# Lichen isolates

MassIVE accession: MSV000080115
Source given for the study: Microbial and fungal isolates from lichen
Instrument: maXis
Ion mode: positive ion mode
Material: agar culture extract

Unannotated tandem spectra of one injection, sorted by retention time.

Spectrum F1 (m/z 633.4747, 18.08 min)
Peak m/z	Relative intensity
81.952	6982
132.990	8887
203.056	6824
203.999	6667
226.950	6824
237.189	8095
264.244	6509
283.259	10000
299.052	6824
311.288	7937
337.152	6509
437.247	6982
441.824	6667
508.518	7144
512.033	6824
529.217	6982
587.143	7617
629.889	8095

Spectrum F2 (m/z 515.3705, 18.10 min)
Peak m/z	Relative intensity
158.959	2384
161.016	2151
170.990	2325
189.019	2616
217.206	2906
257.098	3197
257.168	3256
337.148	2209
378.244	2675
379.282	2790
387.309	2325
451.316	10000
451.402	2384
455.299	2384
468.957	2500
471.240	2151
512.660	2964
513.359	4185

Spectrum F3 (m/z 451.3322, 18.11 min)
Peak m/z	Relative intensity
155.088	3915
157.098	3842
181.103	3698
185.856	3335
210.135	3407
223.153	3624
225.164	4928
248.162	3407
253.169	3770
277.195	4205
356.732	3551
375.235	3335
375.304	10000
376.313	4059
392.319	3190
408.270	3551
448.245	3407
449.204	3262

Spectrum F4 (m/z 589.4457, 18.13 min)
Peak m/z	Relative intensity
134.115	2044
173.074	2401
173.157	2044
210.111	1955
225.141	1955
251.190	2622
301.038	2177
312.176	2177
364.282	1911
441.335	2445
451.315	10000
452.323	3911
475.345	1955
544.379	2133
546.243	2489
554.203	2000
587.423	2667
587.542	3244

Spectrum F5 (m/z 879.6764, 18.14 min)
Peak m/z	Relative intensity
217.105	583
451.318	10000
452.320	4121
453.324	533

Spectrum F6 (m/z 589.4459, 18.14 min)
Peak m/z	Relative intensity
136.116	2971
153.164	2456
233.173	2515
239.260	3143
246.031	2857
250.890	3427
269.129	2342
303.245	2629
365.962	3199
438.050	2629
451.325	10000
452.317	4515
453.325	3371
455.321	2515
463.297	2971
490.454	2799
491.504	2629
520.785	2570

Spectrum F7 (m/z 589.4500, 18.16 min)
Peak m/z	Relative intensity
139.072	2295
158.962	2459
163.002	2678
173.077	2514
174.077	4261
270.129	2568
325.200	2623
421.252	2350
440.303	2841
451.323	10000
452.327	6449
515.363	2678
529.808	3116
550.988	2350
557.365	2350
587.428	3606
587.484	2404
587.563	3116

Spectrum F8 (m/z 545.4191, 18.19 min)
Peak m/z	Relative intensity
135.120	5211
173.078	6336
182.001	5774
207.992	5774
223.144	5774
259.118	7040
302.923	10000
302.991	6055
304.935	5211
319.223	5633
337.274	5914
399.200	5774
488.499	7181
508.373	6196
511.844	7321
513.322	6899
516.913	5352
543.353	5492

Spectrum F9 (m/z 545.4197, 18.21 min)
Peak m/z	Relative intensity
123.125	7943
232.025	5882
237.168	6469
283.985	6469
285.059	10000
292.902	6175
303.120	7057
304.907	6469
337.254	6912
371.170	6175
383.257	6031
390.755	7500
394.325	6469
399.209	6031
423.199	9702
468.263	7351
476.360	9412
542.814	6325

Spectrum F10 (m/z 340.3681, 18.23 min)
Peak m/z	Relative intensity
102.091	6622
111.077	5000
111.928	4730
135.007	5402
144.136	5947
162.995	5537
194.096	5000
209.188	5132
221.169	4730
236.975	5267
239.167	8376
252.115	4865
295.983	5132
314.018	5402
337.997	5132
338.341	10000

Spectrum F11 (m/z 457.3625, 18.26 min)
Peak m/z	Relative intensity
144.171	2341
163.106	2341
252.064	2469
321.260	2847
327.289	2469
342.774	2341
343.183	2469
344.770	2594
354.918	2912
357.085	2404
364.350	2341
374.876	2404
384.763	2341
417.019	3355
434.953	3355
437.426	2594
454.239	2659
455.316	10000

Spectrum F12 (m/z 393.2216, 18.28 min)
Peak m/z	Relative intensity
111.045	4266
153.050	3006
155.091	2935
173.175	4194
195.121	3425
197.139	2867
201.138	3006
250.166	3077
257.928	3565
285.141	2867
317.983	3355
325.232	3145
374.233	2867
375.303	10000
376.290	2935
377.284	3635
390.295	3915
391.179	4823

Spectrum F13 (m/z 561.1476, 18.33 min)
Peak m/z	Relative intensity
129.984	1117
135.001	558
209.061	728
301.057	598
367.905	714
369.315	610
371.181	584
391.269	728
393.872	623
425.227	598
451.312	1532
477.067	688
488.392	623
498.383	558
507.193	598
516.455	649
559.128	10000
559.376	7856

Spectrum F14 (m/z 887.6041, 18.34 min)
Peak m/z	Relative intensity
181.952	6250
184.066	7657
197.968	7500
217.108	6250
319.176	8593
333.961	6721
394.228	6250
429.180	10000
448.268	9064
455.276	6721
455.308	6564
460.896	7029
461.357	7343
467.282	7657
571.301	6877
726.523	6564
868.017	6564
885.703	7657

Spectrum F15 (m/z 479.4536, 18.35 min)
Peak m/z	Relative intensity
134.113	4175
225.139	5196
240.107	4882
321.325	4568
378.987	4175
411.310	5118
419.261	4489
419.758	4882
421.362	9607
422.353	6536
442.305	4646
461.424	10000
462.431	5118
469.207	4175
476.808	4568
477.316	5747
477.361	4961
477.423	4882

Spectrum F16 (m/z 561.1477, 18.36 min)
Peak m/z	Relative intensity
129.986	896
134.997	582
173.073	1305
215.198	786
225.126	629
322.253	865
329.019	598
375.095	755
396.148	582
396.326	865
405.131	707
444.871	613
472.074	645
479.972	786
499.803	613
511.264	676
559.131	9688
559.376	10000

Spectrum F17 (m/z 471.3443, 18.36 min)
Peak m/z	Relative intensity
159.115	7184
161.117	6761
174.017	8310
217.117	9013
249.854	8452
298.295	7184
304.355	5636
337.137	5916
366.267	6904
402.455	6761
437.330	5213
460.897	5352
464.005	6058
469.211	5071
469.254	5494
469.295	3663
469.330	10000

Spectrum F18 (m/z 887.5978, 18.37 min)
Peak m/z	Relative intensity
58.003	7497
173.081	8001
225.048	8667
339.311	8163
352.257	7665
417.974	7167
421.310	8163
427.291	8499
456.326	8163
461.181	8499
463.092	7665
463.328	8830
470.281	7665
571.331	8001
807.491	8331
871.407	8331
883.554	10000
884.800	8830

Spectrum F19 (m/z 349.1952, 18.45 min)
Peak m/z	Relative intensity
61.045	6758
104.110	7324
148.066	6335
167.075	6901
198.134	6758
199.070	6335
217.194	6335
238.085	6335
242.072	7324
244.242	7324
251.174	7182
254.113	6621
258.100	6621
289.695	7885
321.103	8028
333.273	10000
347.182	6621
347.254	9434

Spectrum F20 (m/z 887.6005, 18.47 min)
Peak m/z	Relative intensity
137.166	7468
146.051	6002
223.195	6132
228.203	6132
266.166	6266
408.315	10000
456.054	6132
501.444	6002
519.411	6002
569.516	6132
571.303	7866
725.534	8534
841.829	6266
865.888	6535
875.702	6535
878.708	7069
883.593	7198
884.079	6266

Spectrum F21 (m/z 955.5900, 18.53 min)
Peak m/z	Relative intensity
379.292	874
427.294	596
497.350	636
499.388	596
620.968	609
686.344	662
729.589	768
887.570	10000
888.574	4014
889.568	2676
890.587	729
893.753	941
909.547	781
910.536	887
934.812	609
951.831	662
952.827	609
953.668	583

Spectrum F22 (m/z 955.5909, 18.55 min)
Peak m/z	Relative intensity
220.172	832
227.025	703
235.246	688
476.272	746
516.346	746
523.289	990
580.485	703
730.229	703
886.278	732
887.566	10000
888.566	2739
889.566	2539
890.556	1492
891.556	918
909.535	875
951.801	746
952.821	760
953.815	1177

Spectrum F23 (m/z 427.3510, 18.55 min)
Peak m/z	Relative intensity
111.112	6613
113.841	7119
147.891	6782
149.026	9494
149.126	10000
167.149	7628
185.169	9154
186.143	8474
191.104	7795
199.143	7795
229.286	7628
253.304	7289
286.027	9660
350.268	9494
375.141	8134
411.323	8648
424.755	8814
425.309	7289

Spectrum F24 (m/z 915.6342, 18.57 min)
Peak m/z	Relative intensity
193.093	6544
194.995	5677
219.110	5060
231.204	5060
233.169	6418
367.273	5801
397.349	6294
425.215	5307
455.308	5430
478.290	6294
674.266	5184
764.947	5307
806.275	5801
819.434	6418
871.767	5430
911.590	10000
912.595	5924
913.610	6791

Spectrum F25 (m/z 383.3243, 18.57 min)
Peak m/z	Relative intensity
57.930	10000
109.031	8521
127.035	5243
158.992	8030
197.186	6555
225.221	7045
269.201	7867
277.174	6228
286.830	8521
307.282	7376
319.056	6065
354.655	7376
369.263	6065
370.216	8030
381.175	6391
381.257	8357

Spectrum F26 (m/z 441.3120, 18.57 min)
Peak m/z	Relative intensity
180.188	5328
228.236	5328
235.167	5457
249.866	6365
304.125	5585
305.098	6365
309.123	5457
349.271	10000
352.869	5718
382.276	6365
383.308	5195
416.027	6884
420.795	5975
421.354	6884
438.247	5328
439.264	7274
439.362	7274
439.768	5457

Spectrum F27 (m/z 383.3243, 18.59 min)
Peak m/z	Relative intensity
109.106	3025
111.115	7300
121.102	3553
127.037	3290
157.135	3025
170.171	3487
171.214	2895
207.212	3092
223.079	3947
224.845	2828
291.953	3618
306.968	3092
360.413	3618
363.124	4013
369.269	10000
373.359	3223
378.728	3947
381.220	4408

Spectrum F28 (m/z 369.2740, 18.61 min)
Peak m/z	Relative intensity
96.853	2226
111.081	1716
111.117	1970
115.096	1934
127.041	1716
128.104	1898
141.981	1752
191.184	1789
207.209	1716
225.233	2044
310.314	1716
331.345	2955
332.336	2554
349.341	4123
350.347	2372
366.374	10000
367.245	3102
367.373	4856

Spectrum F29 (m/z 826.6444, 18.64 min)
Peak m/z	Relative intensity
178.120	979
220.166	979
221.176	5605
222.179	1542
249.168	930
250.175	7603
251.180	1334
266.171	2888
315.166	1187
334.305	955
362.296	1199
364.310	1028
408.307	10000
409.313	869
441.296	4663
442.304	1775
443.327	894
823.756	955

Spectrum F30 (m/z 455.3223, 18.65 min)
Peak m/z	Relative intensity
97.041	6668
144.092	7971
155.106	6668
188.101	7103
218.939	6234
223.165	6668
259.089	6520
261.807	6377
262.097	6377
270.328	7828
316.165	6811
398.369	6668
438.404	6086
452.302	10000
452.350	6955
452.414	7537
453.202	8115
453.352	6086

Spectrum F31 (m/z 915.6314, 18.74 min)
Peak m/z	Relative intensity
225.204	4015
413.274	4672
442.319	5494
455.281	3769
496.283	3687
496.313	5985
499.375	5164
503.388	5082
558.371	4591
673.395	5082
897.498	3524
901.808	4345
911.759	4918
911.893	3687
912.600	4918
913.575	5985
913.622	7538
913.686	10000

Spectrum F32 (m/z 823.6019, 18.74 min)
Peak m/z	Relative intensity
109.095	5608
173.128	6220
188.123	6339
207.158	5366
208.156	5366
221.173	10000
250.179	6220
265.144	6462
278.167	5855
351.261	5489
357.134	5242
399.215	5855
439.268	5242
441.286	7317
452.307	5366
643.409	6339
655.781	5731
752.554	5608

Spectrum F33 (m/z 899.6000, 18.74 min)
Peak m/z	Relative intensity
117.099	3728
173.102	4235
263.162	4152
325.290	3728
395.270	5507
395.305	3899
441.302	8047
443.001	4065
455.313	10000
479.751	4830
485.400	4235
648.994	4322
738.528	4152
895.537	3812
895.591	5590
895.787	5000
897.594	7116
897.892	4065

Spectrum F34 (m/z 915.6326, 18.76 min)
Peak m/z	Relative intensity
223.073	6510
261.125	5000
283.138	5114
343.287	5114
351.156	6278
413.293	9765
415.310	4650
441.287	10000
465.374	5114
482.368	5114
597.607	5346
726.354	4882
779.556	4765
796.723	5114
867.781	5928
912.594	7209
913.579	5579
913.663	5114

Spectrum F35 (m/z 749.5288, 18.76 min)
Peak m/z	Relative intensity
149.136	7144
193.199	7144
325.114	7144
337.138	5714
387.282	10000
395.281	7144
399.209	6716
431.180	6859
441.302	7716
459.425	5714
495.329	7573
545.504	5860
591.439	6288
599.540	6859
664.941	6002
731.454	6573
738.490	6431
747.338	6288

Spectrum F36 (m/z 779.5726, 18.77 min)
Peak m/z	Relative intensity
137.129	7194
149.090	9473
165.917	9824
173.089	8594
175.989	7018
189.132	9121
211.081	7018
231.193	7721
290.174	7897
299.197	7018
339.151	7018
353.196	7018
377.300	8248
469.315	7545
502.179	10000
525.913	7545
592.175	7194
775.505	7721

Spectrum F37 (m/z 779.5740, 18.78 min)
Peak m/z	Relative intensity
62.033	8337
156.102	7968
161.097	8889
197.086	7968
217.109	8521
320.156	8153
328.280	7410
339.173	10000
361.200	8705
363.136	7226
371.156	7226
375.200	7968
469.298	7968
488.857	7594
528.038	8889
721.487	7410
728.523	9264
750.257	7594

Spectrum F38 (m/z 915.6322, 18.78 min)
Peak m/z	Relative intensity
140.855	4698
145.052	5200
217.111	9199
275.009	4497
341.210	4800
344.161	5200
455.278	5200
456.312	4497
469.281	4497
482.376	4399
483.324	4600
499.368	7100
626.513	4399
911.569	5698
912.605	10000
912.759	7198
913.563	8901
913.609	6699

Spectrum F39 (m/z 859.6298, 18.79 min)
Peak m/z	Relative intensity
156.998	755
159.120	724
167.057	740
201.087	909
267.102	817
315.163	693
349.335	770
350.072	709
367.335	663
371.286	663
394.333	755
438.849	817
441.296	10000
442.301	4761
443.315	1094
456.321	955
753.220	755
811.668	693

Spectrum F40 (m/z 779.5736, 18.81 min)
Peak m/z	Relative intensity
157.108	7666
176.843	6495
184.072	10000
335.244	5458
365.267	5588
366.135	5848
387.274	5458
407.246	6495
441.294	9228
442.315	5978
473.356	7406
644.127	5458
735.600	5848
744.583	5588
760.498	6755
776.859	6364
777.500	7796
777.590	9614

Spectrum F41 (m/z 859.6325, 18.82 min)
Peak m/z	Relative intensity
201.045	792
215.149	695
234.272	679
252.195	711
261.135	727
331.733	905
387.277	775
418.501	679
438.243	711
438.335	905
439.206	807
441.297	10000
442.240	937
442.297	4006
443.300	2358
469.329	743
721.039	759
856.686	759

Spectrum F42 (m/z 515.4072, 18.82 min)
Peak m/z	Relative intensity
116.036	5915
173.076	5634
174.935	7603
175.006	6196
217.109	5915
240.228	5634
275.102	7603
283.172	6618
347.252	6196
357.782	5350
410.304	7886
461.437	5350
472.425	6618
476.275	6057
484.874	10000
513.353	5492
513.411	9293
513.680	8448

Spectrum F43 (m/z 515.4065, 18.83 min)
Peak m/z	Relative intensity
157.026	7229
217.118	6925
299.153	6154
299.180	7229
331.103	6617
331.161	6154
351.694	6769
398.816	10000
416.057	6925
419.336	8153
449.278	7693
453.787	6461
455.195	7537
475.274	7385
476.257	8309
482.205	9228
497.268	6309
513.400	7385

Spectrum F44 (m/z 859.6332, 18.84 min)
Peak m/z	Relative intensity
78.030	313
121.109	313
233.180	359
296.158	320
299.246	313
387.276	533
439.277	479
441.298	10000
442.231	413
442.304	2130
443.300	446
487.333	320
533.375	313
782.995	313
843.616	346
859.625	466

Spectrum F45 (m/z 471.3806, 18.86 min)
Peak m/z	Relative intensity
122.061	2826
147.124	3515
162.870	3101
286.754	2619
302.927	5239
313.236	2483
372.938	2689
376.436	3171
380.319	2551
413.298	3241
429.707	2758
438.715	3515
463.389	3034
468.222	3378
468.390	2551
468.812	2758
469.297	5585
469.328	10000

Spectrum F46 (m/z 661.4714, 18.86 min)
Peak m/z	Relative intensity
147.119	6327
185.009	4592
239.088	4796
241.074	5819
271.263	6531
309.289	7860
339.185	9184
367.156	5000
403.244	5000
442.292	6023
489.285	4592
493.268	5819
538.425	4592
643.592	5000
659.474	6023
659.525	10000
659.558	7452
659.594	5000

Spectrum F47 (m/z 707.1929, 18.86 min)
Peak m/z	Relative intensity
97.029	1437
117.921	1437
123.117	1314
138.100	1151
145.050	1643
225.223	1089
226.223	1623
260.252	1232
284.057	1089
299.257	1396
321.244	1253
369.263	3390
370.269	1335
371.099	1232
387.276	6448
388.275	2671
611.408	1151
705.478	10000

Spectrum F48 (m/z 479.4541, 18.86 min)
Peak m/z	Relative intensity
125.106	874
225.141	1595
261.132	1043
293.814	844
315.155	1151
321.326	3267
322.333	1043
349.313	874
355.264	936
419.344	844
421.351	1810
441.300	10000
442.307	1764
461.427	3005
461.743	905
462.435	2944
477.231	859
477.357	1488

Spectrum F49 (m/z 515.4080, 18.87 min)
Peak m/z	Relative intensity
111.084	8393
207.033	7321
237.089	8571
237.154	7143
239.196	8571
283.155	8750
288.137	7321
289.162	6607
302.221	8393
305.214	7321
401.226	7679
410.486	8571
434.411	8929
455.965	10000
461.382	6964
475.419	8214
495.937	7500
513.654	7857

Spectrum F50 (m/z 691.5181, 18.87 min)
Peak m/z	Relative intensity
148.122	7744
165.098	6898
169.122	7044
173.100	6338
252.160	7604
303.066	6338
454.351	6478
494.458	6898
521.032	7044
549.505	6198
631.536	6198
671.642	6618
687.505	6898
687.581	6758
688.357	6198
688.475	7044
689.487	10000
689.531	7884

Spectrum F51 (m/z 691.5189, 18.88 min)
Peak m/z	Relative intensity
117.069	4895
206.889	4895
266.995	4895
268.092	5000
269.006	4787
269.198	4682
273.099	6490
289.002	5638
297.265	5426
309.135	4895
310.778	5318
356.266	5531
356.999	5318
462.263	5108
538.447	5000
571.423	5956
689.510	9469
689.560	10000

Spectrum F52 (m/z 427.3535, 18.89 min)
Peak m/z	Relative intensity
137.131	7399
157.090	7122
185.151	6986
190.116	6304
224.109	5618
241.062	7811
277.169	6165
277.202	6851
280.199	8223
316.173	7534
332.165	6165
360.274	7263
365.750	5892
385.222	10000
389.255	6165
408.343	7263
424.340	5618
425.209	6439

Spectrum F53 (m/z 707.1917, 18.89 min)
Peak m/z	Relative intensity
97.027	2469
125.139	2175
145.050	4645
207.038	2175
244.162	2385
269.002	2594
269.231	2175
286.012	2175
369.263	4812
370.272	3306
373.097	3140
387.277	10000
388.275	4937
421.359	2092
489.288	2469
538.424	2511
568.306	2092
705.484	9585

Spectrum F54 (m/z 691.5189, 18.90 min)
Peak m/z	Relative intensity
151.145	5631
159.119	5403
187.065	5631
195.802	5747
260.938	5975
273.110	5631
405.187	5286
409.336	5631
425.351	6208
461.752	5747
515.466	6436
558.172	5519
558.398	5519
585.494	5286
591.495	5863
657.600	6208
689.523	10000
689.648	6208

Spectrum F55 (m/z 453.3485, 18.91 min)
Peak m/z	Relative intensity
173.094	8466
193.124	6805
216.060	6944
247.168	5693
286.062	5972
304.132	5554
311.697	7080
331.181	5833
340.158	7777
341.312	5693
383.315	5833
385.165	5972
391.294	6805
413.276	5554
426.098	5833
446.143	6108
450.255	5693
451.318	10000

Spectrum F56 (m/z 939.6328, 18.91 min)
Peak m/z	Relative intensity
154.042	10000
217.103	7541
291.273	7541
315.164	7720
373.259	7894
385.250	7541
413.304	7541
458.298	8246
471.278	8067
485.302	7367
519.421	8773
690.916	9647
715.568	7720
770.069	7541
818.801	8067
926.199	8947
937.707	7541
937.820	7894

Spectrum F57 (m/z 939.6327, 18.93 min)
Peak m/z	Relative intensity
115.076	8035
254.005	8748
257.097	7496
289.221	7142
325.289	6962
357.351	7496
365.239	7496
385.253	10000
391.195	6962
474.372	9461
479.315	8928
499.344	7496
508.485	7322
517.306	8928
659.122	9107
919.795	8928
924.612	7855
936.546	7142

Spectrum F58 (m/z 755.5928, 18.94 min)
Peak m/z	Relative intensity
137.132	2083
145.048	1378
172.874	903
233.221	1776
251.232	1884
325.274	950
339.286	1332
343.297	1057
395.279	4011
395.344	903
396.283	1364
413.289	10000
414.290	2832
415.298	1409
575.515	1439
719.535	950
751.510	1133
753.506	1547

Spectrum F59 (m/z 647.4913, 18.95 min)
Peak m/z	Relative intensity
146.121	4591
217.106	10000
292.136	5919
319.817	4694
334.231	5712
351.257	5099
461.303	4591
480.435	5000
574.194	5406
586.424	4387
601.002	4387
627.511	6322
630.579	5610
635.562	4694
638.254	4591
644.742	5508
645.308	5201
645.416	5099

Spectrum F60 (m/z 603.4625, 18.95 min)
Peak m/z	Relative intensity
159.059	7998
173.077	10000
219.084	6427
231.177	6572
236.237	6427
256.173	6712
288.792	6427
391.247	9710
425.007	6712
429.346	7142
455.272	8569
495.320	6572
510.328	6712
581.490	6997
598.443	7287
601.390	7713
601.448	7428
601.532	6572
